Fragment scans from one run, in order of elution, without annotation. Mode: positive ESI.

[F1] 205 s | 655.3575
81.072 2% / 89.059 15% / 133.084 17% / 134.085 2% / 139.056 2% / 155.070 2% / 177.111 7% / 250.140 5% / 261.128 7% / 305.157 4% / 331.165 4% / 346.146 2% / 349.187 7% / 360.207 3% / 393.217 4% / 481.259 3% / 522.259 3% / 525.291 4% / 622.371 3% / 644.361 22% / 644.865 13% / 645.364 5% / 652.343 26% / 652.849 26% / 653.346 13% / 653.384 7% / 653.812 3% / 655.353 100%

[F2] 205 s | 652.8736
79.053 25% / 89.061 100% / 133.086 93% / 157.084 18% / 175.098 15% / 177.115 36% / 178.116 17% / 180.105 15% / 195.120 21% / 251.079 23% / 261.137 39% / 277.095 17% / 287.148 18% / 293.174 17% / 331.174 15% / 349.182 16% / 375.208 16% / 393.214 16% / 412.142 17% / 481.257 20% / 503.271 15% / 525.283 24% / 635.353 16% / 642.370 22% / 644.360 88% / 644.861 79% / 645.370 45% / 650.404 18%

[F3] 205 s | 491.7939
89.061 89% / 95.052 14% / 102.071 31% / 107.075 18% / 131.069 14% / 133.085 100% / 144.074 36% / 166.092 33% / 177.108 39% / 188.100 37% / 194.052 14% / 195.096 14% / 210.117 58% / 217.103 32% / 276.153 14% / 283.170 14% / 327.186 17% / 342.198 16% / 397.246 17% / 402.960 14% / 403.228 16% / 417.247 14% / 459.703 16% / 480.760 16% / 483.286 49% / 483.777 17% / 488.149 16% / 490.275 18%

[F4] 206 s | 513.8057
89.059 59% / 107.069 30% / 131.053 16% / 133.086 100% / 134.091 35% / 144.084 19% / 155.096 16% / 166.091 46% / 177.107 56% / 188.102 44% / 210.116 25% / 221.136 22% / 232.131 24% / 240.126 16% / 244.123 22% / 276.143 45% / 283.167 22% / 295.128 18% / 298.172 38% / 380.129 18% / 413.189 16% / 415.081 17% / 502.811 29% / 503.314 20% / 505.301 68% / 505.798 44% / 506.287 32% / 509.281 16%

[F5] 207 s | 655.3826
89.059 100% / 133.085 98% / 151.097 11% / 177.112 43% / 195.119 13% / 239.149 12% / 243.127 8% / 261.137 12% / 283.179 8% / 287.154 9% / 327.200 10% / 338.192 9% / 341.142 15% / 351.090 8% / 371.225 13% / 391.084 9% / 404.248 12% / 415.242 11% / 419.229 9% / 459.281 11% / 514.298 9% / 553.140 8% / 605.016 8% / 644.366 12% / 644.852 11% / 652.344 23% / 652.869 22% / 653.339 12%

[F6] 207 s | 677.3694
87.042 3% / 89.060 11% / 133.087 14% / 134.090 3% / 177.107 5% / 188.102 3% / 221.146 4% / 245.084 4% / 283.174 3% / 305.152 3% / 331.171 4% / 349.185 4% / 350.187 2% / 365.143 3% / 371.190 3% / 393.202 4% / 419.730 3% / 437.235 9% / 481.254 9% / 549.102 3% / 569.315 5% / 666.377 34% / 666.880 11% / 667.391 4% / 674.355 30% / 674.862 20% / 675.381 10% / 677.366 100%

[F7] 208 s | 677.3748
81.032 4% / 87.042 4% / 89.060 29% / 133.085 20% / 134.092 4% / 137.059 4% / 147.104 3% / 177.112 7% / 225.108 4% / 288.153 5% / 331.174 5% / 393.206 10% / 437.240 6% / 459.275 4% / 481.261 5% / 525.287 8% / 551.292 4% / 569.318 4% / 666.373 20% / 666.878 12% / 667.376 8% / 668.888 4% / 673.827 4% / 674.361 26% / 674.866 22% / 675.355 9% / 675.873 6% / 677.366 100%

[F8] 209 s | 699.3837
89.059 9% / 133.085 17% / 177.113 4% / 203.185 4% / 217.106 5% / 239.109 3% / 239.148 3% / 240.160 5% / 283.170 4% / 305.161 5% / 349.176 6% / 393.209 6% / 437.232 4% / 481.261 7% / 525.280 3% / 526.298 3% / 569.311 4% / 613.337 4% / 666.379 5% / 688.393 27% / 688.892 13% / 689.303 3% / 689.898 3% / 696.364 22% / 696.873 31% / 697.386 10% / 697.872 6% / 699.382 100%

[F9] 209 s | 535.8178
87.045 20% / 89.059 87% / 133.085 100% / 144.076 18% / 151.024 10% / 161.136 11% / 166.089 26% / 175.117 10% / 177.071 10% / 177.111 46% / 180.102 27% / 188.105 18% / 199.117 11% / 207.052 13% / 221.135 10% / 222.146 13% / 233.129 11% / 254.142 31% / 293.192 10% / 309.699 10% / 331.171 10% / 470.912 10% / 524.831 12% / 525.327 28% / 527.307 72% / 527.805 38% / 528.298 14% / 535.814 62%

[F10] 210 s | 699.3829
89.059 27% / 90.064 4% / 99.040 4% / 131.069 8% / 133.087 23% / 137.058 5% / 177.109 6% / 223.158 4% / 233.065 4% / 283.173 6% / 331.175 6% / 371.243 7% / 437.248 6% / 439.258 6% / 475.241 4% / 481.273 7% / 483.251 4% / 526.284 4% / 569.328 8% / 613.343 4% / 635.511 4% / 688.391 32% / 688.888 24% / 689.395 7% / 696.365 27% / 696.896 22% / 697.377 17% / 699.379 100%

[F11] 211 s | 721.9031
87.045 10% / 89.058 28% / 129.058 7% / 133.086 33% / 177.112 18% / 233.075 9% / 257.118 7% / 261.132 8% / 283.168 6% / 305.155 9% / 331.172 7% / 349.179 7% / 393.209 13% / 395.243 6% / 437.238 11% / 481.258 22% / 507.282 7% / 525.282 9% / 549.307 9% / 710.404 38% / 710.909 15% / 711.409 16% / 711.909 7% / 718.381 58% / 718.888 33% / 719.406 33% / 719.920 25% / 721.898 100%

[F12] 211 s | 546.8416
87.046 9% / 89.059 100% / 102.069 7% / 133.085 94% / 166.088 6% / 167.089 6% / 175.097 14% / 177.114 32% / 180.105 7% / 188.101 15% / 199.127 8% / 207.032 6% / 210.115 11% / 221.139 26% / 222.143 7% / 232.131 17% / 243.157 13% / 254.136 8% / 265.169 10% / 283.167 9% / 287.175 7% / 424.183 7% / 464.168 7% / 484.285 6% / 502.333 6% / 538.328 14% / 545.112 6% / 545.286 31%

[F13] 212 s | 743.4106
87.042 8% / 89.059 8% / 133.085 12% / 134.087 3% / 175.097 4% / 177.112 5% / 272.149 3% / 276.160 4% / 305.156 4% / 327.201 4% / 347.170 6% / 351.199 4% / 371.227 4% / 372.093 3% / 393.208 8% / 437.240 5% / 551.305 3% / 569.316 4% / 613.354 5% / 644.207 3% / 648.413 4% / 732.421 20% / 732.923 12% / 733.430 4% / 740.393 18% / 740.917 39% / 741.434 28% / 743.408 100%

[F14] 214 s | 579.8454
89.060 82% / 133.084 77% / 144.077 55% / 166.089 20% / 171.100 14% / 175.096 14% / 177.112 62% / 188.105 32% / 193.049 20% / 199.128 18% / 210.121 25% / 221.144 30% / 234.056 24% / 246.107 15% / 254.143 16% / 271.138 14% / 296.185 17% / 309.187 20% / 345.059 14% / 442.092 13% / 516.182 19% / 554.576 13% / 569.355 19% / 571.333 35% / 571.832 60% / 577.368 29% / 577.878 20% / 579.845 100%

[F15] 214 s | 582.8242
89.060 36% / 131.069 6% / 133.084 16% / 144.078 6% / 171.032 6% / 177.110 17% / 193.045 7% / 221.137 16% / 226.159 7% / 232.129 6% / 244.138 6% / 251.056 5% / 254.142 13% / 273.098 5% / 320.176 8% / 419.100 5% / 477.023 5% / 519.720 5% / 558.012 9% / 563.291 7% / 571.328 7% / 571.838 9% / 572.345 9% / 575.902 5% / 579.847 41% / 580.344 21% / 580.866 6% / 582.823 100%

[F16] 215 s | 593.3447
87.040 11% / 89.059 100% / 133.086 88% / 144.079 33% / 155.096 24% / 166.093 20% / 177.110 35% / 178.112 22% / 188.104 25% / 189.107 13% / 200.134 11% / 210.113 20% / 221.139 32% / 232.130 18% / 254.141 40% / 261.136 25% / 295.695 11% / 319.138 11% / 320.691 13% / 371.230 12% / 375.195 11% / 406.800 11% / 470.226 11% / 520.178 11% / 590.313 25% / 590.860 13% / 591.324 23% / 593.344 28%

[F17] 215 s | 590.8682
80.057 6% / 81.033 6% / 87.043 9% / 89.058 46% / 103.037 6% / 124.083 10% / 133.086 100% / 146.090 6% / 166.091 13% / 168.106 6% / 177.113 38% / 188.104 6% / 219.119 6% / 221.139 14% / 232.128 15% / 243.157 26% / 252.165 16% / 254.139 8% / 265.161 14% / 295.698 7% / 339.726 6% / 372.083 7% / 421.233 9% / 525.581 6% / 548.008 6% / 582.341 8% / 587.849 9% / 589.314 75%

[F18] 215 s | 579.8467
89.060 93% / 102.067 16% / 107.072 9% / 117.092 14% / 124.080 28% / 133.084 100% / 146.091 19% / 155.095 14% / 166.089 9% / 168.102 16% / 175.099 10% / 177.112 83% / 178.115 19% / 199.124 52% / 200.136 15% / 208.135 13% / 221.136 28% / 243.152 36% / 261.126 10% / 265.124 9% / 265.162 21% / 283.147 11% / 309.194 10% / 329.186 9% / 397.239 13% / 529.332 14% / 571.324 36% / 577.367 18%

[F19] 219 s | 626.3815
89.059 14% / 124.080 3% / 133.085 16% / 155.098 7% / 175.095 4% / 177.113 15% / 221.137 14% / 243.152 5% / 245.937 3% / 265.164 4% / 274.932 3% / 287.177 4% / 394.976 5% / 477.985 4% / 541.008 3% / 559.019 3% / 615.358 5% / 622.027 5% / 623.032 100% / 623.349 4% / 623.870 3% / 624.033 25%

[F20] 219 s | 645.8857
89.059 67% / 122.064 8% / 133.085 30% / 134.091 14% / 153.080 11% / 175.100 8% / 177.112 22% / 188.112 18% / 221.140 17% / 232.125 13% / 265.142 10% / 295.685 9% / 298.165 11% / 320.195 8% / 320.679 9% / 364.209 14% / 377.169 9% / 462.431 8% / 470.740 10% / 503.264 9% / 637.368 14% / 637.873 14% / 638.876 17% / 643.416 25% / 643.468 10% / 643.917 12% / 644.002 18% / 645.884 100%

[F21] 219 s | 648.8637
89.059 14% / 133.036 6% / 133.083 13% / 144.082 9% / 166.090 8% / 177.114 8% / 180.099 7% / 188.101 5% / 193.048 8% / 199.096 5% / 205.074 5% / 240.118 5% / 254.137 8% / 303.165 6% / 320.172 5% / 501.741 5% / 502.261 6% / 561.962 5% / 580.307 5% / 630.261 7% / 637.361 6% / 637.875 9% / 645.367 7% / 645.889 35% / 646.342 8% / 646.392 33% / 646.901 19% / 648.864 100%

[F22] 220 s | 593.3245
121.085 4% / 133.088 3% / 201.112 4% / 211.123 5% / 213.148 5% / 234.067 3% / 240.168 3% / 251.079 3% / 257.126 6% / 271.141 4% / 285.161 19% / 299.186 3% / 339.254 3% / 343.162 33% / 344.171 34% / 345.176 25% / 346.190 5% / 468.250 31% / 469.254 17% / 470.265 9% / 513.158 4% / 525.286 3% / 569.356 4% / 584.666 4% / 586.960 3% / 590.308 4% / 591.319 15% / 593.333 100%

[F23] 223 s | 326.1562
101.059 41% / 107.051 29% / 120.980 47% / 149.101 37% / 164.060 28% / 164.070 43% / 171.012 43% / 181.028 29% / 190.047 37% / 202.060 31% / 203.090 37% / 206.087 38% / 217.977 37% / 218.941 35% / 220.087 25% / 227.182 28% / 229.119 47% / 233.190 40% / 244.049 32% / 247.128 29% / 248.044 29% / 283.141 56% / 307.142 38% / 317.100 25% / 326.152 100%

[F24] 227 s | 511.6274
89.059 36% / 111.076 11% / 131.063 13% / 133.083 50% / 144.077 11% / 146.092 12% / 155.097 16% / 159.008 11% / 177.123 12% / 188.098 14% / 215.127 100% / 216.129 21% / 232.132 28% / 251.075 11% / 253.162 16% / 254.145 11% / 255.115 18% / 255.212 17% / 259.122 11% / 265.163 19% / 277.034 11% / 298.167 12% / 303.182 23% / 347.204 23% / 383.193 12% / 479.283 17% / 480.292 11% / 497.288 15%

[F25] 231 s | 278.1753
86.098 51% / 87.098 8% / 112.074 8% / 113.077 7% / 124.038 6% / 131.050 9% / 146.917 5% / 149.057 18% / 210.019 7% / 213.167 6% / 241.197 5% / 260.161 8% / 278.172 100%

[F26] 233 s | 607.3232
113.060 1% / 124.075 2% / 136.072 2% / 179.096 2% / 180.101 41% / 181.103 5% / 216.128 2% / 217.142 1% / 259.147 2% / 301.155 7% / 302.155 2% / 303.168 13% / 304.172 4% / 315.133 2% / 419.224 2% / 482.225 1% / 565.265 1% / 604.372 1% / 607.328 100%

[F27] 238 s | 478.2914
380.330 100% / 381.331 40% / 382.345 20% / 383.345 5% / 398.344 32% / 399.346 5% / 400.354 5% / 411.181 4% / 478.297 97%

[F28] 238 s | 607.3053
89.059 12% / 102.071 8% / 120.905 6% / 124.077 13% / 136.072 5% / 146.094 5% / 177.104 5% / 180.101 100% / 182.082 13% / 189.077 6% / 190.117 6% / 287.141 6% / 290.101 8% / 301.156 20% / 302.157 9% / 303.178 14% / 304.164 6% / 305.179 5% / 335.134 5% / 347.171 5% / 349.165 7% / 354.113 6% / 368.997 5% / 436.917 5% / 459.883 7% / 482.232 10% / 531.547 5% / 593.342 5%

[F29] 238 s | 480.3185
89.059 5% / 133.087 4% / 155.097 4% / 199.126 6% / 209.204 3% / 210.116 3% / 258.708 4% / 364.008 5% / 380.332 52% / 381.335 8% / 382.346 100% / 383.347 40% / 384.354 5% / 398.341 15% / 399.345 10% / 400.358 8% / 459.262 3% / 478.297 45% / 480.313 28%

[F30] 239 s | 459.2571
125.070 8% / 132.109 12% / 133.082 7% / 137.058 9% / 142.938 13% / 177.110 8% / 180.097 9% / 186.103 9% / 191.103 9% / 199.136 7% / 206.102 8% / 215.086 9% / 217.119 8% / 235.101 7% / 277.161 10% / 290.050 10% / 339.281 14% / 362.191 8% / 391.244 8% / 393.171 12% / 399.225 9% / 415.171 8% / 419.093 12% / 446.274 10% / 448.198 8% / 456.159 16% / 457.280 19% / 459.255 100%

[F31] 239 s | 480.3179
133.085 4% / 177.110 6% / 380.334 21% / 381.356 3% / 382.143 4% / 382.346 100% / 383.348 20% / 384.354 7% / 478.297 12%

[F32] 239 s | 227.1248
95.084 8% / 105.935 8% / 114.969 9% / 123.121 11% / 128.107 5% / 150.107 10% / 156.081 12% / 157.980 7% / 174.096 10% / 181.005 9% / 181.950 8% / 182.151 7% / 185.098 13% / 204.967 10% / 205.112 9% / 227.127 100%

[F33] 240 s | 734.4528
81.036 8% / 89.058 9% / 171.101 14% / 177.111 8% / 191.148 8% / 199.131 7% / 205.115 11% / 215.126 100% / 216.136 8% / 235.002 8% / 259.155 24% / 285.167 9% / 291.113 7% / 303.181 13% / 325.167 7% / 373.151 8% / 391.221 13% / 397.030 8% / 412.138 9% / 587.214 7% / 598.046 7% / 600.577 7% / 676.250 7% / 699.411 7% / 708.021 8% / 717.437 10% / 721.268 9% / 734.461 80%

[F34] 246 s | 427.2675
89.056 6% / 121.078 8% / 139.052 6% / 145.016 7% / 163.111 5% / 165.059 6% / 175.156 7% / 177.169 6% / 185.231 7% / 189.107 5% / 193.139 5% / 213.136 5% / 215.126 5% / 284.166 5% / 289.117 7% / 291.013 5% / 291.139 5% / 295.091 5% / 302.197 6% / 305.132 14% / 310.167 5% / 365.164 7% / 366.153 5% / 379.151 6% / 405.058 5% / 413.505 7% / 425.175 63% / 427.263 100%

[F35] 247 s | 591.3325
89.061 18% / 102.071 8% / 133.085 12% / 146.094 8% / 173.116 5% / 177.109 7% / 199.126 17% / 256.993 5% / 278.090 7% / 280.156 6% / 281.139 6% / 299.139 14% / 300.149 7% / 319.174 5% / 345.185 9% / 346.179 6% / 420.221 5% / 456.534 8% / 464.222 10% / 466.239 20% / 466.928 6% / 467.236 7% / 470.260 8% / 527.200 12% / 545.188 11% / 551.245 6% / 589.308 22% / 591.331 100%

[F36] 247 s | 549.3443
89.059 10% / 143.079 16% / 164.070 17% / 168.133 10% / 180.103 14% / 199.133 48% / 228.099 9% / 244.140 9% / 274.098 9% / 283.137 11% / 285.162 10% / 293.190 9% / 299.177 82% / 300.182 95% / 301.186 18% / 331.120 13% / 401.149 10% / 422.244 10% / 424.259 17% / 425.270 21% / 426.276 17% / 429.242 9% / 505.251 11% / 527.146 10% / 527.200 18% / 547.145 9% / 547.327 65% / 549.341 100%

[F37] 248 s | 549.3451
92.950 8% / 126.090 15% / 137.115 7% / 158.091 7% / 185.061 6% / 188.096 6% / 195.096 6% / 199.132 48% / 207.019 9% / 214.109 6% / 225.140 13% / 247.061 7% / 299.174 100% / 300.180 93% / 301.189 28% / 340.662 7% / 345.160 7% / 362.156 6% / 369.201 7% / 389.199 7% / 411.167 7% / 425.264 29% / 435.180 6% / 465.050 7% / 467.180 6% / 533.371 6% / 547.329 32% / 549.346 85%

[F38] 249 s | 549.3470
197.103 8% / 199.130 15% / 215.082 5% / 225.148 6% / 226.140 6% / 237.157 6% / 245.133 7% / 250.084 6% / 255.191 8% / 271.139 5% / 279.204 5% / 285.337 6% / 286.173 5% / 299.174 95% / 300.143 5% / 300.183 100% / 301.188 22% / 347.132 7% / 373.166 6% / 391.201 6% / 424.266 13% / 425.278 8% / 427.270 5% / 453.214 6% / 509.201 6% / 514.239 6% / 547.320 13% / 549.347 61%

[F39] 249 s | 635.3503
89.060 6% / 102.070 7% / 120.084 6% / 124.078 5% / 125.002 5% / 145.080 5% / 148.075 13% / 155.096 5% / 180.101 39% / 181.102 6% / 195.958 6% / 202.085 10% / 325.142 8% / 327.171 12% / 331.110 6% / 331.161 45% / 332.163 10% / 347.158 15% / 351.125 8% / 365.054 5% / 371.014 6% / 467.955 6% / 469.795 5% / 470.274 8% / 584.952 6% / 632.411 6% / 633.350 5% / 635.354 100%

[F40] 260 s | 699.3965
126.095 9% / 148.075 8% / 180.102 8% / 192.102 29% / 196.127 8% / 199.123 8% / 209.105 9% / 210.110 19% / 246.111 8% / 282.139 19% / 347.082 9% / 353.215 9% / 369.146 8% / 379.224 21% / 380.215 9% / 407.163 9% / 407.216 100% / 408.217 22% / 425.175 8% / 460.208 10% / 508.507 8% / 557.248 9% / 568.802 13% / 595.355 10% / 601.239 9% / 650.910 10% / 667.388 11% / 679.103 8%

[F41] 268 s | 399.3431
113.114 2% / 119.948 1% / 121.104 1% / 132.011 2% / 134.070 2% / 143.107 2% / 159.114 3% / 173.129 1% / 203.166 1% / 233.752 2% / 251.790 2% / 263.183 1% / 342.294 2% / 355.187 2% / 356.996 2% / 362.275 2% / 367.008 3% / 381.312 2% / 382.306 3% / 383.314 2% / 384.295 1% / 389.115 1% / 394.306 2% / 395.248 1% / 396.984 2% / 397.259 2% / 397.311 2% / 399.345 100%

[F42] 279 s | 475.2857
97.990 5% / 142.006 6% / 159.123 9% / 168.047 6% / 170.103 8% / 177.076 5% / 179.107 8% / 197.151 7% / 239.146 7% / 251.164 11% / 253.195 6% / 256.106 6% / 273.089 8% / 277.194 6% / 281.173 8% / 289.185 5% / 319.060 6% / 349.871 5% / 393.198 7% / 406.134 7% / 408.488 7% / 412.090 5% / 429.283 6% / 431.283 5% / 438.058 7% / 448.250 6% / 473.283 7% / 475.288 100%

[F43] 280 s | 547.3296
124.075 9% / 133.065 8% / 133.081 8% / 181.099 14% / 192.839 9% / 198.126 8% / 217.134 8% / 228.123 9% / 235.170 9% / 235.798 9% / 252.929 9% / 255.145 19% / 271.145 9% / 279.092 10% / 298.171 9% / 303.175 8% / 319.163 13% / 348.214 9% / 351.022 12% / 361.210 12% / 413.225 12% / 420.230 21% / 422.243 36% / 423.247 38% / 530.237 10% / 531.367 9% / 545.306 28% / 547.333 100%

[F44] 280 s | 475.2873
79.054 4% / 112.076 3% / 119.085 4% / 133.100 4% / 144.109 5% / 173.097 4% / 180.099 4% / 200.157 3% / 218.863 5% / 221.111 3% / 235.144 4% / 263.098 4% / 263.159 4% / 339.176 3% / 359.782 4% / 398.029 3% / 401.207 3% / 417.239 3% / 421.270 4% / 429.281 8% / 429.330 3% / 431.313 5% / 449.176 4% / 453.169 4% / 459.321 5% / 459.404 4% / 473.269 9% / 475.289 100%

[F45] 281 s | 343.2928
81.071 5% / 131.082 7% / 151.120 5% / 155.081 4% / 158.060 8% / 162.091 4% / 171.013 7% / 183.170 5% / 189.101 4% / 200.952 6% / 210.131 5% / 231.056 8% / 233.827 5% / 240.232 100% / 240.778 5% / 241.237 34% / 242.975 3% / 243.050 4% / 243.175 4% / 259.056 5% / 276.937 4% / 281.064 7% / 291.220 4% / 302.193 5% / 313.172 4% / 325.210 6% / 341.197 4% / 343.294 17%

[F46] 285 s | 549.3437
119.073 6% / 121.092 9% / 132.077 9% / 134.093 12% / 138.091 8% / 166.092 6% / 180.101 100% / 181.101 14% / 216.151 5% / 242.056 5% / 245.158 5% / 255.151 34% / 256.157 8% / 257.164 84% / 275.209 5% / 296.210 5% / 305.186 12% / 338.019 5% / 422.246 33% / 423.247 6% / 427.208 5% / 507.302 6% / 515.249 5% / 530.306 5% / 546.346 6% / 547.264 5% / 547.324 34% / 549.345 15%

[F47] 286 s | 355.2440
81.069 9% / 84.956 7% / 109.099 5% / 120.080 6% / 133.107 7% / 135.115 5% / 155.040 7% / 169.029 6% / 173.131 12% / 180.186 7% / 183.077 9% / 275.100 4% / 275.963 6% / 293.134 5% / 299.182 7% / 304.235 6% / 339.233 6% / 355.243 100%

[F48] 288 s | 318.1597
81.067 8% / 117.068 6% / 121.089 12% / 123.115 7% / 126.085 6% / 131.073 6% / 131.979 9% / 134.032 7% / 139.095 7% / 152.035 8% / 161.130 7% / 170.043 7% / 171.139 7% / 173.019 6% / 179.061 6% / 179.145 7% / 180.064 9% / 180.102 100% / 181.104 23% / 206.044 18% / 222.041 21% / 224.055 23% / 239.162 12% / 242.072 25% / 253.251 6% / 254.056 6% / 288.126 6% / 299.254 8%

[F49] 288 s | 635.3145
133.087 17% / 164.050 9% / 177.113 9% / 189.076 9% / 206.050 22% / 206.117 10% / 215.143 14% / 220.191 9% / 224.057 22% / 236.055 31% / 242.066 51% / 254.067 25% / 331.134 42% / 338.097 16% / 343.126 10% / 349.140 70% / 350.149 33% / 367.155 65% / 368.148 19% / 369.166 14% / 416.293 10% / 456.221 32% / 510.208 10% / 511.225 17% / 632.375 12% / 633.013 15% / 633.377 44% / 635.308 100%

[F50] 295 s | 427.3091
114.090 3% / 133.066 3% / 133.085 4% / 171.138 100% / 172.141 18% / 407.325 8% / 409.276 15% / 410.281 4%

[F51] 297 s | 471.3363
89.060 6% / 133.085 3% / 171.137 100% / 172.141 17% / 453.305 22% / 454.309 4% / 471.333 3%

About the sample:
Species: Homo sapiens
Instrument: maXis impact HD
Extract: 90% ethanol-water
Material: stool (fecal swab)
Method: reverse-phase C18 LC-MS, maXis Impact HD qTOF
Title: American Gut Phase 1 - Metabolomics
